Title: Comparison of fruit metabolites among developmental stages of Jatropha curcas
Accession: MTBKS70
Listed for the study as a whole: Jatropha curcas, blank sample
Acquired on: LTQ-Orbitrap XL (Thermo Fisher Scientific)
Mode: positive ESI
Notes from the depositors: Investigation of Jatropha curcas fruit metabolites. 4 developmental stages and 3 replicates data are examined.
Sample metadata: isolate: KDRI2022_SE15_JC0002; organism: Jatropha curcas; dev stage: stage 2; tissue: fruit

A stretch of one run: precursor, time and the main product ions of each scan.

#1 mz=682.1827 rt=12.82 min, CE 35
(315.141,8%);
(324.895,5%);
(332.789,61%);
(349.239,24%);
(349.899,100%);
(493.265,3%);
(493.974,4%);
(501.844,2%);
(511.909,3%);
(519.043,2%);
(661.957,3%);
(663.468,8%);
(664.353,21%);
(666.750,3%)

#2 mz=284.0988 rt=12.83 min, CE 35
(152.047,100%);
(169.027,3%);
(247.275,2%);
(265.209,3%)

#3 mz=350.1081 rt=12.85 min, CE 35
(170.984,12%);
(180.068,3%);
(315.014,3%);
(331.204,3%);
(332.765,100%)

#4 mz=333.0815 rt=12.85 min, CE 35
(127.071,3%);
(153.109,2%);
(171.023,100%);
(314.960,15%)

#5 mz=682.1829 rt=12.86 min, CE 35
(315.141,16%);
(324.903,4%);
(331.989,7%);
(332.866,51%);
(349.194,17%);
(349.881,100%);
(373.141,4%);
(494.343,10%);
(510.961,9%);
(519.010,4%);
(584.972,5%);
(623.313,4%);
(637.255,5%);
(662.868,7%);
(663.844,27%);
(664.644,19%);
(666.413,29%);
(667.326,5%)

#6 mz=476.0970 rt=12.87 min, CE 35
(244.049,4%);
(312.013,3%);
(329.054,13%);
(329.984,3%);
(346.987,100%);
(401.067,11%);
(458.081,2%)

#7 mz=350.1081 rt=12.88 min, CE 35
(171.039,13%);
(180.081,3%);
(315.045,3%);
(332.040,19%);
(332.813,100%)

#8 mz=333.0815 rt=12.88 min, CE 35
(127.071,3%);
(153.066,2%);
(171.157,100%);
(314.954,14%)

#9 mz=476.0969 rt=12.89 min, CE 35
(244.006,3%);
(312.037,2%);
(329.096,11%);
(330.083,3%);
(347.024,100%);
(348.071,11%);
(401.112,9%)

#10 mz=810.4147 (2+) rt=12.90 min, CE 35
(666.057,21%);
(680.027,82%);
(680.915,9%);
(722.600,23%);
(736.349,100%);
(737.044,67%);
(787.768,8%);
(788.447,16%);
(793.627,7%);
(801.973,64%);
(994.429,6%);
(1065.462,12%);
(1066.518,7%);
(1164.446,33%);
(1165.459,16%);
(1166.600,5%);
(1221.521,11%);
(1222.505,9%)

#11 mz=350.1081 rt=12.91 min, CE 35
(171.135,14%);
(180.194,3%);
(315.190,4%);
(332.104,18%);
(332.856,100%)

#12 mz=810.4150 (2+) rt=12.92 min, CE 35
(665.820,15%);
(666.612,13%);
(680.066,77%);
(681.073,16%);
(722.518,15%);
(723.322,14%);
(736.418,90%);
(737.050,100%);
(737.986,7%);
(788.089,27%);
(789.046,8%);
(793.128,13%);
(801.681,20%);
(1065.496,12%);
(1066.379,8%);
(1164.486,32%);
(1165.595,18%);
(1221.504,13%)

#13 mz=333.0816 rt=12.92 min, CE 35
(127.135,2%);
(171.165,100%);
(314.961,13%)

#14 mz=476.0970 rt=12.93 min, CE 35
(244.116,4%);
(312.088,3%);
(329.126,14%);
(347.041,100%);
(401.109,11%);
(458.136,4%)

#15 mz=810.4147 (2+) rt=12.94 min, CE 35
(666.105,24%);
(679.889,53%);
(680.537,41%);
(722.664,23%);
(727.612,7%);
(736.366,100%);
(737.246,98%);
(787.767,16%);
(788.550,19%);
(793.261,9%);
(801.750,20%);
(994.337,9%);
(1065.452,14%);
(1066.442,11%);
(1164.469,28%);
(1165.533,18%);
(1221.507,11%);
(1222.548,7%)

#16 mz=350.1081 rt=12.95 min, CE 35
(171.023,12%);
(180.178,3%);
(315.071,5%);
(331.973,16%);
(332.818,100%)

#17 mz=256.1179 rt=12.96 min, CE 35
(197.054,100%);
(198.102,8%);
(237.113,4%)

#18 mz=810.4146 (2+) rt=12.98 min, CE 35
(666.113,13%);
(680.051,52%);
(680.947,6%);
(722.577,13%);
(727.792,6%);
(736.537,100%);
(737.497,25%);
(787.837,8%);
(788.618,8%);
(793.106,5%);
(801.701,12%);
(994.399,6%);
(1065.477,8%);
(1164.486,18%);
(1165.490,12%);
(1166.466,6%);
(1221.483,7%);
(1222.533,6%)

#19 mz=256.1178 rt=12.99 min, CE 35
(197.059,100%);
(198.090,9%);
(219.151,2%);
(237.082,7%)

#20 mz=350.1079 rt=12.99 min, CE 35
(171.116,9%);
(180.082,3%);
(315.000,7%);
(331.248,5%);
(332.764,100%)

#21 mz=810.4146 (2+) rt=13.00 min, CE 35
(666.157,11%);
(680.179,41%);
(680.995,13%);
(722.793,10%);
(736.860,100%);
(788.171,10%);
(789.072,6%);
(793.770,3%);
(802.163,38%);
(802.984,8%);
(995.314,3%);
(1065.406,4%);
(1066.460,5%);
(1164.521,13%);
(1165.530,16%);
(1166.463,7%);
(1221.496,4%);
(1222.599,7%)

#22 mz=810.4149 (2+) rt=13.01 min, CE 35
(666.096,19%);
(680.070,79%);
(681.070,16%);
(722.327,12%);
(723.167,15%);
(736.352,100%);
(737.124,92%);
(788.025,22%);
(788.956,7%);
(793.578,8%);
(802.118,17%);
(994.340,7%);
(1065.442,13%);
(1066.438,7%);
(1164.444,33%);
(1165.514,19%);
(1221.558,13%);
(1222.588,7%)

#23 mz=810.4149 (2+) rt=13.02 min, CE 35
(666.118,13%);
(680.061,47%);
(681.140,8%);
(722.627,12%);
(727.906,3%);
(736.604,100%);
(737.524,23%);
(788.252,18%);
(793.607,7%);
(801.421,5%);
(802.026,28%);
(1065.436,9%);
(1066.526,4%);
(1164.485,17%);
(1165.543,12%);
(1166.554,4%);
(1221.466,6%);
(1222.565,5%)

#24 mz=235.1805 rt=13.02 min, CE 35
(86.075,100%);
(87.049,6%);
(166.157,3%);
(221.072,2%)

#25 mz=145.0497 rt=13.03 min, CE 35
(75.008,7%);
(85.012,3%);
(99.004,30%);
(127.005,100%)

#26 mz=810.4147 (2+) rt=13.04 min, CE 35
(666.100,15%);
(680.074,52%);
(681.071,11%);
(722.595,13%);
(728.459,4%);
(736.567,100%);
(737.635,21%);
(787.806,8%);
(788.425,8%);
(793.643,7%);
(801.428,5%);
(802.039,12%);
(1065.394,8%);
(1164.452,18%);
(1165.517,12%);
(1166.570,5%);
(1221.471,8%);
(1222.487,4%)

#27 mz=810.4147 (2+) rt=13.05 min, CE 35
(665.783,8%);
(666.555,14%);
(679.847,49%);
(680.553,45%);
(722.440,12%);
(723.187,12%);
(736.401,100%);
(737.081,98%);
(738.047,11%);
(788.100,23%);
(793.092,10%);
(801.746,45%);
(802.479,10%);
(1065.420,11%);
(1164.485,30%);
(1165.475,19%);
(1221.573,12%);
(1222.579,9%)

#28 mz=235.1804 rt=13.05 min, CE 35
(86.071,100%);
(87.036,7%);
(166.025,3%);
(221.028,2%)

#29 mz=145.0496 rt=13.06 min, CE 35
(75.041,6%);
(85.027,3%);
(99.021,30%);
(103.971,2%);
(116.936,2%);
(126.978,100%)

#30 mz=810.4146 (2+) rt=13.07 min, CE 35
(666.075,13%);
(679.851,32%);
(680.665,26%);
(722.619,12%);
(736.570,100%);
(737.497,19%);
(787.845,10%);
(788.633,9%);
(793.022,5%);
(801.892,14%);
(994.355,4%);
(1065.468,7%);
(1066.474,4%);
(1164.450,18%);
(1165.490,11%);
(1166.420,4%);
(1221.556,8%);
(1222.535,4%)

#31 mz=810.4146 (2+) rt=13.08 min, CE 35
(666.077,18%);
(666.961,8%);
(680.019,75%);
(681.047,19%);
(722.400,11%);
(723.043,11%);
(736.289,90%);
(737.027,100%);
(738.029,13%);
(787.935,20%);
(788.716,13%);
(793.158,7%);
(801.829,40%);
(802.515,10%);
(1065.385,12%);
(1164.439,35%);
(1165.456,19%);
(1221.481,11%)

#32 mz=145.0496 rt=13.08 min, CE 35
(75.000,5%);
(84.978,5%);
(97.119,3%);
(99.026,32%);
(100.078,2%);
(126.972,100%);
(128.089,5%)

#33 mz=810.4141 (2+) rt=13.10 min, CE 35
(665.872,9%);
(666.543,7%);
(679.830,26%);
(680.507,27%);
(722.599,13%);
(736.621,100%);
(737.450,11%);
(738.152,4%);
(787.866,8%);
(788.597,10%);
(793.762,5%);
(801.947,12%);
(1065.320,8%);
(1066.391,6%);
(1164.431,16%);
(1165.505,13%);
(1221.475,7%);
(1222.494,6%)

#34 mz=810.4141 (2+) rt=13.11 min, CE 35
(665.839,9%);
(666.689,8%);
(679.870,33%);
(680.536,30%);
(722.749,15%);
(736.581,100%);
(737.543,23%);
(788.025,16%);
(789.104,5%);
(793.212,6%);
(801.728,24%);
(802.477,8%);
(1065.438,8%);
(1066.540,5%);
(1164.436,20%);
(1165.478,13%);
(1221.490,9%);
(1222.524,7%)

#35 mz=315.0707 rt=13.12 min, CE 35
(126.995,3%);
(134.908,3%);
(145.041,2%);
(153.041,100%);
(154.030,2%);
(171.036,17%);
(261.108,2%);
(278.949,4%);
(296.899,36%);
(298.020,2%)

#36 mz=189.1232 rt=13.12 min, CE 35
(86.064,100%);
(168.196,4%);
(171.032,2%)

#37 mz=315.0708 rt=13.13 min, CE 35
(127.054,3%);
(153.022,100%);
(154.056,4%);
(171.031,17%);
(261.017,2%);
(279.160,3%);
(297.084,24%)

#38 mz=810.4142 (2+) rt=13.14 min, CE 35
(666.089,20%);
(667.105,6%);
(679.895,46%);
(680.529,38%);
(722.468,14%);
(723.085,11%);
(736.453,100%);
(737.122,73%);
(738.010,9%);
(788.129,20%);
(793.156,10%);
(801.788,20%);
(1065.460,13%);
(1164.479,28%);
(1165.511,17%);
(1166.394,7%);
(1221.590,15%);
(1222.638,7%)

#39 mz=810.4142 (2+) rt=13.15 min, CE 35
(666.090,22%);
(680.062,88%);
(680.896,14%);
(681.506,7%);
(722.256,11%);
(723.067,15%);
(736.359,98%);
(737.080,100%);
(738.107,10%);
(788.079,30%);
(793.177,9%);
(802.005,45%);
(1065.427,14%);
(1164.437,32%);
(1165.504,19%);
(1166.505,8%);
(1221.459,12%);
(1222.518,10%)

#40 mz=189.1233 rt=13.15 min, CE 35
(86.058,100%);
(168.184,6%);
(171.166,3%);
(176.926,2%)

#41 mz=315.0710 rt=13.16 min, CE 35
(127.014,3%);
(153.030,100%);
(154.072,3%);
(171.015,17%);
(195.117,2%);
(237.018,2%);
(278.981,5%);
(296.960,27%)

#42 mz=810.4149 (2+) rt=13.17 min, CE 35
(666.110,23%);
(680.090,82%);
(681.114,13%);
(722.701,20%);
(727.714,6%);
(736.379,100%);
(737.048,85%);
(788.085,22%);
(789.051,7%);
(793.602,9%);
(801.961,19%);
(994.249,7%);
(1065.416,12%);
(1066.394,8%);
(1164.463,30%);
(1165.500,19%);
(1221.484,12%);
(1222.515,7%)

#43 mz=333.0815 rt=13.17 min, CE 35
(129.098,4%);
(171.046,26%);
(200.139,8%);
(296.232,2%);
(297.010,2%);
(313.312,2%);
(315.004,100%)

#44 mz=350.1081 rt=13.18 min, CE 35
(315.036,29%);
(331.397,3%);
(332.731,100%)

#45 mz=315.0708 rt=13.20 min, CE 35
(127.050,3%);
(153.007,100%);
(154.016,3%);
(170.980,13%);
(237.088,3%);
(261.084,2%);
(279.185,3%);
(297.037,23%)

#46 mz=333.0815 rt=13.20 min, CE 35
(129.062,5%);
(171.098,17%);
(200.134,11%);
(296.338,2%);
(296.998,2%);
(314.957,100%)

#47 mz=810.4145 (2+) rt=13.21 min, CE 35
(666.095,12%);
(679.827,31%);
(680.650,29%);
(722.653,12%);
(727.752,5%);
(736.604,100%);
(737.594,17%);
(788.127,16%);
(789.102,5%);
(793.159,6%);
(794.094,4%);
(801.772,15%);
(994.360,4%);
(1065.509,7%);
(1164.492,20%);
(1165.471,12%);
(1221.464,7%);
(1222.610,6%)

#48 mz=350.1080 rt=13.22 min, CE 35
(171.001,4%);
(315.048,26%);
(332.683,100%)

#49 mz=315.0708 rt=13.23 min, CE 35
(127.000,2%);
(152.992,100%);
(154.052,3%);
(171.040,13%);
(237.094,2%);
(261.124,2%);
(279.015,4%);
(296.994,22%)

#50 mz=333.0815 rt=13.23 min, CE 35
(129.143,4%);
(171.006,21%);
(200.154,9%);
(296.294,3%);
(297.044,2%);
(314.967,100%)

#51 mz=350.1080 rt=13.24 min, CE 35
(171.010,3%);
(314.962,28%);
(332.063,10%);
(332.721,100%)

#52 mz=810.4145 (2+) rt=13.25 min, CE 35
(665.937,10%);
(666.556,5%);
(679.859,37%);
(680.516,23%);
(722.432,9%);
(723.097,8%);
(736.605,100%);
(737.463,7%);
(787.888,8%);
(788.532,9%);
(801.478,8%);
(802.081,34%);
(1065.405,9%);
(1066.431,5%);
(1164.481,20%);
(1165.523,13%);
(1221.492,10%);
(1222.602,5%)

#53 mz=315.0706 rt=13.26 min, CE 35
(127.002,2%);
(152.973,100%);
(154.114,3%);
(170.993,15%);
(237.014,2%);
(261.101,2%);
(278.975,5%);
(297.040,23%)

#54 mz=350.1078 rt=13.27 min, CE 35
(171.139,7%);
(314.965,28%);
(331.182,4%);
(332.066,21%);
(332.805,100%)

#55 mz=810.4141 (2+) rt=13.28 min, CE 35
(666.043,28%);
(680.035,100%);
(680.892,10%);
(722.349,19%);
(723.033,16%);
(736.247,97%);
(736.998,90%);
(787.800,18%);
(788.547,18%);
(793.173,12%);
(801.837,58%);
(802.542,15%);
(1065.395,15%);
(1066.470,10%);
(1164.517,38%);
(1165.471,23%);
(1221.519,16%);
(1222.538,9%)

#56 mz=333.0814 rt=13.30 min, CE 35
(127.079,4%);
(147.088,6%);
(153.036,3%);
(162.946,5%);
(171.023,100%);
(200.093,3%);
(242.009,3%);
(296.950,3%);
(313.329,2%);
(314.980,98%)

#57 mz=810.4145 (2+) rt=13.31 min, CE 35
(666.048,13%);
(680.053,47%);
(681.058,11%);
(722.385,7%);
(722.995,6%);
(736.586,100%);
(737.430,16%);
(788.101,15%);
(789.068,4%);
(793.184,8%);
(801.783,15%);
(1065.358,8%);
(1066.439,4%);
(1164.422,19%);
(1165.523,11%);
(1166.478,4%);
(1221.431,9%);
(1222.498,5%)

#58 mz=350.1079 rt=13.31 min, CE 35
(171.007,37%);
(314.385,5%);
(315.090,28%);
(331.216,4%);
(332.236,40%);
(332.843,100%)

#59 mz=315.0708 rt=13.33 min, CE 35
(127.119,3%);
(144.985,2%);
(153.025,100%);
(154.131,4%);
(171.049,17%);
(261.014,2%);
(279.018,4%);
(297.027,22%)

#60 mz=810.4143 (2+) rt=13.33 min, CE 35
(665.839,9%);
(666.565,10%);
(679.794,29%);
(680.488,32%);
(722.380,11%);
(723.163,8%);
(736.544,100%);
(737.514,22%);
(787.881,13%);
(788.655,9%);
(793.139,7%);
(801.732,12%);
(1065.380,7%);
(1066.427,5%);
(1164.437,19%);
(1165.460,10%);
(1221.534,9%);
(1222.507,6%)

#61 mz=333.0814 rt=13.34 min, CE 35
(127.068,3%);
(130.061,3%);
(144.963,2%);
(147.090,15%);
(148.114,3%);
(153.016,4%);
(162.975,9%);
(171.026,100%);
(242.141,2%);
(315.108,57%)

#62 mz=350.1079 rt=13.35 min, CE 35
(170.994,33%);
(314.952,30%);
(332.032,27%);
(332.893,100%)

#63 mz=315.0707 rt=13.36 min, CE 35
(126.974,4%);
(145.052,2%);
(153.051,100%);
(154.079,4%);
(171.079,18%);
(261.029,2%);
(279.043,4%);
(297.038,23%)

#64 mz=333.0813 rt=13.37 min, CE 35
(127.091,4%);
(130.135,5%);
(145.055,3%);
(147.052,18%);
(148.066,5%);
(153.058,2%);
(163.060,18%);
(171.040,100%);
(185.089,3%);
(242.986,3%);
(272.943,2%);
(296.710,4%);
(313.166,4%);
(314.944,82%);
(315.953,2%)

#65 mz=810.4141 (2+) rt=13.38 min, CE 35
(666.190,16%);
(679.812,27%);
(680.589,39%);
(722.692,15%);
(736.650,100%);
(737.465,16%);
(788.225,16%);
(793.131,4%);
(801.859,41%);
(802.567,16%);
(994.447,4%);
(1065.403,8%);
(1066.508,7%);
(1164.476,21%);
(1165.454,14%);
(1166.477,4%);
(1221.465,8%);
(1222.506,7%)

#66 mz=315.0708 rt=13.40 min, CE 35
(127.082,5%);
(144.939,3%);
(153.016,100%);
(154.127,5%);
(171.013,20%);
(278.923,4%);
(297.085,22%);
(298.179,2%)

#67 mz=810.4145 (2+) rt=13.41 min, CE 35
(666.068,11%);
(679.810,30%);
(680.685,29%);
(722.557,12%);
(728.055,4%);
(736.591,100%);
(737.610,19%);
(787.872,9%);
(788.477,7%);
(793.765,7%);
(801.802,25%);
(802.480,5%);
(1065.366,8%);
(1066.492,5%);
(1164.404,18%);
(1165.462,10%);
(1221.485,7%);
(1222.516,5%)

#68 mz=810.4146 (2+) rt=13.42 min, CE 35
(666.143,14%);
(679.796,30%);
(680.406,27%);
(681.085,10%);
(722.643,15%);
(736.566,100%);
(737.533,21%);
(788.052,17%);
(788.981,4%);
(793.496,7%);
(801.789,14%);
(1065.460,10%);
(1066.474,5%);
(1164.416,19%);
(1165.475,13%);
(1166.498,5%);
(1221.453,8%);
(1222.626,7%)

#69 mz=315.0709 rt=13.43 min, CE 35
(96.987,2%);
(127.122,4%);
(144.941,3%);
(153.027,100%);
(154.129,3%);
(170.973,20%);
(261.031,2%);
(278.989,4%);
(297.120,19%)

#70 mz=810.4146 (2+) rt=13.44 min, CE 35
(665.824,7%);
(666.546,8%);
(679.775,25%);
(680.609,31%);
(722.411,7%);
(723.113,9%);
(736.594,100%);
(737.583,23%);
(788.075,17%);
(801.787,27%);
(802.521,10%);
(994.421,6%);
(1065.547,7%);
(1066.452,5%);
(1164.471,18%);
(1165.546,13%);
(1221.473,8%);
(1222.563,7%)

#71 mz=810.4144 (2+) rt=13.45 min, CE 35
(666.028,13%);
(679.831,28%);
(680.506,27%);
(722.603,13%);
(728.111,4%);
(736.594,100%);
(737.620,15%);
(788.079,12%);
(793.163,7%);
(794.110,3%);
(801.769,13%);
(994.405,4%);
(1065.464,7%);
(1066.458,5%);
(1164.523,20%);
(1165.620,8%);
(1221.514,7%);
(1222.579,4%)

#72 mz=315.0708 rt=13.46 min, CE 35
(126.978,4%);
(145.058,3%);
(153.023,100%);
(154.106,3%);
(171.092,21%);
(279.034,4%);
(297.012,21%);
(298.087,2%)

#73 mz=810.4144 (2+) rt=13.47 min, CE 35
(665.866,11%);
(666.660,15%);
(679.814,46%);
(680.508,50%);
(722.415,11%);
(723.127,17%);
(736.386,100%);
(737.077,98%);
(738.049,11%);
(788.109,26%);
(801.828,48%);
(802.573,13%);
(1065.404,15%);
(1164.494,33%);
(1165.482,20%);
(1166.534,8%);
(1221.538,14%);
(1222.524,9%)

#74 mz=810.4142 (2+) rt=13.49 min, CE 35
(666.052,24%);
(679.858,59%);
(680.567,46%);
(722.366,13%);
(723.249,12%);
(727.870,8%);
(736.308,97%);
(737.032,100%);
(737.987,8%);
(788.109,27%);
(793.190,9%);
(801.524,10%);
(802.131,16%);
(1065.459,13%);
(1164.440,26%);
(1165.510,19%);
(1221.540,13%);
(1222.552,9%)
